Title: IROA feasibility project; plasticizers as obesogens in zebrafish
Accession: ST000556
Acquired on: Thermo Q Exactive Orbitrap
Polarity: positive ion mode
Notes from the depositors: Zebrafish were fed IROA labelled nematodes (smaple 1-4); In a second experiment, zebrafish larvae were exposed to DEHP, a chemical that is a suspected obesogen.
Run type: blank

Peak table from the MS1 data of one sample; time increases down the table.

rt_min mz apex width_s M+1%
7.27 98.014 9.6e4 364 -
7.27 83.037 6.5e4 1 -
7.27 199.029 1.8e4 3 -
7.28 129.055 3.2e4 11 -
7.28 122.528 3.1e4 19 -
7.28 134.036 3.5e4 17 -
7.28 82.519 2.1e4 3 -
7.28 90.009 1.8e4 6 -
7.29 83.517 5.3e4 7 -
7.29 353.219 4.4e4 5 -
7.29 83.536 9.8e4 3 -
7.29 177.113 8.6e4 5 20
7.29 77.999 6.4e4 2 -
7.30 90.505 7.8e4 4 -
7.30 83.037 7.2e4 3 -
7.31 73.532 5.9e4 15 -
7.31 99.505 2.3e4 17 -
7.31 156.600 2.0e4 6 -
7.31 99.558 1.7e4 2 -
7.31 104.523 1.7e4 2 -
7.32 91.524 1.2e5 33 -
7.32 90.507 5.3e4 2 -
7.32 105.021 2.0e4 12 -
7.33 161.064 4.5e4 2 -
7.33 328.232 2.0e4 2 -
7.34 305.156 1.2e5 2 15
7.34 283.174 1.1e5 2 13
7.34 102.009 2.7e4 3 -
7.34 100.014 3.3e4 81 -
7.36 79.516 1.6e4 2 -
7.36 102.063 2.7e4 3 -
7.37 102.010 2.8e4 3 -
7.37 82.019 2.4e4 9 -
7.37 83.536 9.5e4 4 -
7.37 73.532 6.2e4 15 -
7.37 121.966 4.0e4 11 -
7.37 117.934 2.2e4 122 -
7.37 103.955 2.6e4 11 -
7.38 99.526 2.1e4 6 -
7.38 236.127 1.7e4 2 -
